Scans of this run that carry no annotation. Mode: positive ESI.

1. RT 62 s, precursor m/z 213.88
137.00:100 146.01:89 107.00:32 147.00:27 177.01:27 176.01:27 137.50:25 116.01:24 97.99:21 90.48:18 176.51:18 146.51:16 108.49:13 109.49:12 108.00:11 138.00:11 98.99:11 138.50:11 157.01:10 129.49:10 137.92:10 145.94:10 99.49:10 194.95:9 161.97:9 162.97:9 100.48:9 117.50:8

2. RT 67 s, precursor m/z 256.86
178.95:100 134.96:45 196.96:20 197.96:13 176.95:12 257.10:11 179.95:10 132.96:9 180.95:8 132.94:7 219.21:7 162.96:5 136.90:5 145.12:5 47.51:5 151.95:5 125.14:5 179.44:5 175.98:4 89.94:4 195.14:4 194.96:4 257.25:4 118.93:4 177.95:4 180.04:4 257.14:4

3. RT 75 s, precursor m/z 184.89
144.99:100 105.98:39 114.99:29 145.99:27 145.49:27 123.99:25 137.48:25 134.92:13 137.98:12 115.49:12 167.95:11 143.99:10 149.94:9 180.95:9 116.91:8 133.00:8 154.00:8 155.96:7 155.99:7 150.95:7 125.00:7 107.48:7 141.97:7 146.98:7 136.48:7 116.98:6 154.99:6 113.99:6

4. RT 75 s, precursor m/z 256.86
178.95:100 134.96:41 196.96:24 176.95:15 256.96:14 257.10:9 179.95:7 152.97:6 119.94:6 180.95:5 103.38:5 45.65:5 178.10:5 197.97:5 101.00:5 194.97:5 128.45:4 129.06:4 150.95:4 226.96:4 257.25:4 80.26:4 187.00:4 194.93:4

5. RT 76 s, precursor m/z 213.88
146.01:100 137.00:87 90.48:33 107.00:29 99.49:24 176.01:23 147.00:23 116.00:22 98.00:18 108.50:16 107.50:12 153.11:11 98.99:10 137.50:10 146.51:10 139.66:9 176.51:9 158.51:9 148.00:9 129.99:7 138.00:7 109.49:7 137.31:7 147.52:7 178.01:7 138.50:7 194.99:7 116.51:6

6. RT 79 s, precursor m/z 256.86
178.95:100 134.96:75 196.96:38 256.96:18 213.92:18 179.95:17 197.96:15 180.94:14 135.96:13 236.94:11 52.18:11 188.53:9 257.17:9 175.98:9 257.10:9 116.01:8 117.97:8 73.80:8 105.57:8 153.93:8 76.12:7 101.94:7 168.96:7 163.94:7 225.59:7 228.96:7 151.69:7 177.06:7

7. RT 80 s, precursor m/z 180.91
101.00:100 144.99:56 114.98:25 143.99:20 103.00:18 159.97:15 180.99:14 105.98:9 153.99:9 132.50:9 123.99:8 137.47:8 134.96:8 150.96:8 162.97:8 102.01:8 136.98:8 158.00:7 167.95:7 129.52:7 131.01:7 140.02:7 62.45:7 141.01:7 102.93:7 144.57:7 138.98:7 144.48:7

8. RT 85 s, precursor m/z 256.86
178.95:100 134.96:39 196.96:35 176.95:15 256.96:15 212.97:11 132.96:10 167.15:9 162.98:9 162.04:8 136.90:8 157.10:7 174.02:7 257.11:7 179.95:7 136.95:7 155.03:7 198.95:7 126.99:7 194.98:6 59.25:6 180.04:6 135.90:6 150.95:6 176.49:6 190.02:6 197.97:6 225.15:6

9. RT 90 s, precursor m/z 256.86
178.95:100 134.96:56 256.96:25 196.96:23 179.95:15 240.99:15 173.15:13 135.96:13 257.25:12 164.99:12 175.94:11 143.44:11 195.95:10 176.96:10 209.03:10 212.96:10 132.96:9 193.91:9 194.96:9 254.97:9 105.92:9 199.06:9 164.95:8 244.62:8 101.98:7 180.95:7 239.15:7 152.96:7

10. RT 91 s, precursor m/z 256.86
178.95:100 134.96:41 179.95:23 196.96:12 256.96:11 132.96:10 176.95:9 257.18:8 217.53:7 195.99:6 158.13:6 197.97:6 207.17:6 218.93:6 148.93:5 152.98:5 103.95:5 214.97:5 257.10:5 133.91:5 133.96:5 156.92:5 180.94:5 237.94:5 184.92:5 203.94:5 257.25:5 149.03:4

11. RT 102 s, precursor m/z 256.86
178.95:100 134.96:45 196.95:29 179.95:14 152.97:11 78.49:11 176.95:10 172.07:9 257.18:9 54.80:9 135.96:9 149.95:9 132.97:9 136.96:9 134.92:8 197.98:8 132.94:8 254.95:8 215.99:8 219.22:8 118.93:7 229.16:7 239.15:7 181.16:7 149.13:7 178.83:7 138.89:7 180.98:7

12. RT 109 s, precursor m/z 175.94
146.01:100 137.00:85 107.00:52 98.00:48 101.00:25 108.49:25 90.48:25 116.01:21 137.50:20 117.00:18 138.00:15 146.51:13 100.49:12 134.96:12 124.98:11 99.49:10 138.40:10 175.98:10 107.51:9 129.99:9 115.99:9 138.96:9 145.97:9 90.98:8 129.49:8 158.99:8 109.49:8 130.12:8

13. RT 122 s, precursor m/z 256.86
178.95:100 134.96:51 196.96:26 179.95:19 257.25:12 256.96:11 212.98:9 181.92:9 180.96:8 216.21:8 53.49:8 102.28:8 176.95:8 152.94:7 195.97:7 158.97:7 223.07:7 102.93:7 257.12:7 103.08:6 135.96:6 181.16:6 188.04:6 225.19:6 135.89:6 100.97:6 136.95:6 167.94:6

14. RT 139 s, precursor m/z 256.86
178.95:100 196.96:29 134.96:28 257.10:18 176.95:14 179.96:12 257.25:12 101.94:11 133.09:10 158.95:10 132.96:9 237.23:9 181.09:8 170.11:8 223.17:8 257.07:7 151.94:7 153.98:7 174.98:7 187.16:7 257.13:7 118.92:7 150.95:7 185.11:7 136.96:6 143.02:6 195.95:6 236.98:6

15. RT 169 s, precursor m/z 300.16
300.28:100 240.99:24 162.97:20 223.94:16 140.15:10 222.01:10 140.11:7 174.05:6 256.62:6 254.95:6 293.92:6 215.15:6 283.21:6 166.09:5 256.96:5 218.91:5 257.05:5 298.31:5 182.08:5 209.15:5 180.98:5 241.98:5 239.09:5 264.23:5 238.99:4 292.27:4 135.08:4 258.25:4

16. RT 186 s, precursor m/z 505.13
505.33:100 321.98:8 287.06:8 502.45:8 447.05:7 439.04:7 426.98:6 503.29:6 328.23:6 231.02:6 503.48:6 438.99:6 376.86:6 424.93:6 505.20:5 167.11:5

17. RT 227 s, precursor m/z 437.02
437.20:100 228.98:5 206.93:5 333.16:5 225.78:5 158.95:5 323.01:5 430.50:5 406.96:4 314.87:4 107.97:4 316.94:4 360.92:4 420.92:4 328.19:4 232.10:4 404.98:4 214.99:4 434.16:4

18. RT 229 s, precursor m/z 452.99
453.17:100 414.27:5 430.15:5 425.74:5 375.92:5 421.01:5 314.93:5 388.42:5 451.23:4 295.90:4 413.26:4

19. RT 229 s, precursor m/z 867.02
453.17:100 454.17:29 455.17:12

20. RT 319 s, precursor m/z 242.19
242.28:100 162.97:19 182.98:9 159.98:9 164.98:8 163.98:7 242.33:7 100.95:7 181.99:7 200.99:7 177.16:7 180.04:7 155.00:6 242.17:6 203.00:6 240.27:6 142.97:6 180.98:6 107.97:5 170.96:5

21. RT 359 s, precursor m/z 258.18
258.28:100 256.30:18 219.06:11 241.27:11 227.07:11 218.03:10 236.95:10 121.10:10 215.20:9 178.94:9 219.94:9 207.18:9 241.95:9 199.94:8 166.07:8 179.97:8 223.17:8 256.26:8 189.08:8 214.91:8 236.99:8 258.11:8 123.59:8 154.96:8 223.00:7 98.10:7

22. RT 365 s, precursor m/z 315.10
315.23:100 315.14:16 295.20:10 294.51:10 179.97:9 208.70:9 315.18:8 164.94:8 263.39:8 239.03:8 273.96:8 251.15:7 276.08:7 254.18:7 313.21:7 205.92:7 214.04:7 302.24:7 101.00:7 165.96:7 225.11:7 250.94:7 145.01:6 258.18:6 138.95:6 144.50:5 313.17:5

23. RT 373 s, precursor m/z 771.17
771.49:100 767.54:10 226.95:9 498.89:7 656.73:7 709.08:7 685.35:6 771.06:6 492.89:6 566.89:6 387.33:6 118.07:6 262.92:6 629.29:6 692.25:6 247.20:6 468.33:6 614.78:6 730.77:6 407.10:5 404.24:5 458.72:5 585.89:5 692.33:5 768.55:5 259.93:5 595.08:5 697.85:5

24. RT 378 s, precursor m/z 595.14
595.38:100 158.02:9 246.90:9 362.87:9 509.30:8 266.18:8 546.98:7 156.07:7 247.20:7 511.95:7 402.82:7 537.29:7 358.09:7 535.02:7 373.93:6 425.00:6 529.82:6 457.88:6

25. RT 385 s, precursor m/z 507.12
507.33:100 421.22:14 505.33:9 200.10:6 425.33:6 188.10:6 398.04:6 377.26:6 302.39:5 102.07:5 208.23:5 259.11:5 171.06:5 376.22:5 458.91:5 140.97:4 158.96:4 215.09:4 382.20:4 422.23:4 204.93:4 263.20:4 458.28:4 467.00:4 280.10:4 381.19:4 383.83:4 481.82:4

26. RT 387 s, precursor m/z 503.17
485.35:100 336.25:49 133.08:48 138.99:46 155.07:45 165.00:45 209.12:44 315.10:44 217.84:43 381.19:41 411.27:40 425.87:40 253.15:38 335.26:38 503.29:38 439.24:37 363.87:36 421.21:36 429.22:36 456.22:36 121.06:35 420.18:35 478.86:35 443.42:34 486.35:31 359.20:30

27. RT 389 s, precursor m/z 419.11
419.28:100 419.19:19 417.18:8 293.14:8 305.21:8 101.00:7 289.09:7 126.06:7 269.88:6 416.38:6 152.61:6 333.18:6 226.95:5 417.06:5 220.92:5 200.09:5 289.18:5 376.98:5

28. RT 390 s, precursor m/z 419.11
419.28:100 419.18:13 350.89:4 149.03:3 417.17:3 287.89:3 155.07:3 362.88:3 293.14:3 147.06:2 277.92:2 308.88:2 370.86:2 282.77:2 325.50:2 402.59:2 419.35:2 142.06:2 169.94:2 320.90:2 251.92:2 185.11:2 381.01:2 417.24:2 419.41:2 150.03:2 416.25:2

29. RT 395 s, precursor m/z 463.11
463.30:100 463.18:16 329.84:13 426.02:12 240.92:12 332.96:12 425.23:11 389.20:11 390.32:11 109.10:10 260.93:10 297.16:10 324.04:10 324.90:9 460.78:9 461.23:9 169.09:9 385.63:9 389.90:9 337.01:9 171.14:9 308.23:9 461.29:9 335.98:8 356.20:8 431.26:8 199.13:8 219.10:8

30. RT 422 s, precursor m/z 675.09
349.18:100 350.18:23 226.95:13 351.19:11 367.19:9 577.72:8 445.97:6 262.92:6 265.96:6 673.46:5 213.14:5 288.92:5 672.36:5 198.93:5 285.06:5 446.78:5 215.11:5 306.95:5 339.97:5 393.05:5 526.03:5 671.39:5 376.27:5 522.79:5 596.89:5 673.29:5 597.95:5

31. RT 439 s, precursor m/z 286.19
286.31:100 284.33:14 284.29:7 97.98:6 223.95:5 279.49:5 150.98:5 258.89:4 250.18:4 269.31:4 154.98:4 223.12:4 270.90:4 200.97:4 238.95:4 268.30:3

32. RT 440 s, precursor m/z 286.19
286.31:100 284.34:12 284.29:6 193.05:5 242.09:5 113.06:5 220.93:5 283.67:5 225.19:4 267.16:4 140.99:4 225.22:4 253.28:4 245.08:3 163.11:3 156.11:3 208.14:3 261.13:3 286.15:3

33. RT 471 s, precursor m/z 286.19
286.31:100 220.93:10 284.32:10 176.00:7 286.10:6 141.79:6 249.25:6 148.01:6 173.13:5 255.18:5 64.70:5 215.06:5 268.29:5 167.15:5 266.09:5 223.13:4 225.17:4 237.90:4 103.97:4 179.67:4 196.08:4 284.31:4 111.08:4 212.99:4 142.95:4 151.00:4

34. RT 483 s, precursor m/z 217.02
217.11:100 215.12:16 136.77:12 215.10:10 177.94:9 217.32:8 140.10:8 194.13:8

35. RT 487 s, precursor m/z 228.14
228.23:100 186.95:21 187.96:13 145.93:12 204.15:11 90.68:9 114.06:8 194.64:8 90.98:7 197.10:7 182.11:7 204.74:7 171.98:7 101.63:7 144.96:6 146.96:6 163.97:6 181.95:5

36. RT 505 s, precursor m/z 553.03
553.26:100 551.36:17 550.64:8 436.84:7 528.48:6 519.36:6 359.20:6 553.20:5 119.08:5 257.10:5 336.10:5 288.93:5 132.40:5 424.90:5 109.10:5 419.18:5 264.13:5 443.83:5 447.92:5 487.88:5 482.26:4 426.52:4 550.58:4 371.23:4 431.14:4 551.07:4 553.33:4 210.91:4

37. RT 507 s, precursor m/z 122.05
122.10:100 107.07:28 106.07:10 120.53:6 94.07:5 71.84:5 104.01:5 108.08:5 105.67:4 52.32:4 103.96:4 107.10:4 92.05:4 92.97:4

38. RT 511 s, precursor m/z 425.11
425.29:100 288.92:10 301.14:8 340.85:8 425.03:8 350.90:8 392.09:8 272.95:8 359.88:8 423.24:7

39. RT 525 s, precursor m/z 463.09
463.31:100 463.28:80 461.38:63 227.12:61 463.19:49 367.21:48 377.19:48 419.30:48 185.11:45 297.24:45 385.18:43 394.21:43 461.17:42

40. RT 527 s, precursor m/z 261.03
261.13:100 259.28:11 229.65:7 158.90:6 259.10:6 173.86:6 217.98:5 259.08:5 222.91:5 83.16:5 155.97:5 261.08:4

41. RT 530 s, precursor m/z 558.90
559.13:100 301.22:16 226.95:10 289.93:9 288.92:9 204.15:9 460.02:9 530.88:8 551.37:8 529.30:7 183.06:7 356.90:7

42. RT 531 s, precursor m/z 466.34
466.53:100 463.27:20 463.78:15 464.33:14 464.30:10 405.21:8 466.29:7 284.82:7 464.79:6 262.09:6 283.82:6 415.42:6 384.60:6 385.19:6 219.87:5 375.80:5 463.19:5 463.23:5

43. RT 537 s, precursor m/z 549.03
549.25:100 476.22:29 477.22:24 503.24:22 521.25:21 522.26:15 489.24:14 477.26:14 461.20:13 422.26:10 462.26:9 478.19:9 541.33:9 447.27:8 451.21:8 462.21:8 421.24:8 442.30:8 447.20:8 490.48:8 504.26:8 529.37:8 546.34:8 241.12:8 476.54:8 478.23:8 490.23:8 547.27:8

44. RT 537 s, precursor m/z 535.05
535.27:100 507.28:19 435.25:16 447.22:9 508.28:8 463.29:7 294.94:6 254.14:6 271.08:6 288.94:6 164.12:6 390.18:5 474.24:5 128.95:5 219.15:5 262.93:5 212.94:5 436.25:5 464.30:5 184.89:5 254.29:5 433.21:5 434.24:5 506.25:5 507.23:5 129.99:4 455.25:4 405.20:4

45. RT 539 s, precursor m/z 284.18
284.30:100 245.15:5 140.54:4 180.13:4 260.92:4 158.17:4 221.60:4 156.14:4 133.09:3 222.62:3 110.59:3 163.96:3 205.57:3 214.13:3 216.62:3 282.29:2

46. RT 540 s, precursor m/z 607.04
607.29:100 533.26:30 534.26:14 605.42:12 607.37:12 459.22:11 447.22:11 325.29:9 460.22:9 536.26:9 590.28:8 490.81:8 535.26:7 288.92:7 306.27:7 523.79:7 520.22:7 294.94:7 326.28:6 550.27:6 461.23:6 464.20:6 229.06:6 240.16:6 431.18:6 441.30:6 158.97:6 324.04:6

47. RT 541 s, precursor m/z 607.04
607.29:100 535.26:25 533.25:17 461.22:16 460.23:13 541.32:10 534.26:10 506.22:9 605.43:9 339.21:8 604.48:8 505.22:8 505.26:8 547.64:7 204.09:7 605.35:7 435.21:7 535.33:7 489.31:7 507.26:7 278.23:7 421.22:7 434.25:7 474.24:7 606.90:7 226.95:6 477.24:6 479.23:6

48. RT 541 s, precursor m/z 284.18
284.30:100 130.21:10 177.12:9 282.28:8 278.13:7 217.11:7 149.02:7 102.09:6

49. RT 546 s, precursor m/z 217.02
217.10:100 144.00:6 174.90:6 64.65:6 217.16:5 215.12:5 52.76:4

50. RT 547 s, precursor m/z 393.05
393.21:100 149.02:21 199.16:13 330.27:11 327.93:8 318.22:8 305.99:7

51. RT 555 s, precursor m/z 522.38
522.60:100 451.28:10 396.48:9 337.13:8 522.36:8 211.16:8 520.84:7 269.13:7 367.81:7 380.21:7 474.19:7 481.52:7 252.87:6 520.43:6 327.20:6 466.55:6 522.30:6 270.31:6 343.10:6 184.89:6 200.95:6 385.18:6 456.93:6 502.10:5

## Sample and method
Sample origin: Cyanobacteria
Mass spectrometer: maXis
Preparation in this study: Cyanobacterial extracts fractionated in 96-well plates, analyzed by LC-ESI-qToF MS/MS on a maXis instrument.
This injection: method: LC-ESI-qToF MS/MS, maXis
Title: Cyanobacteria
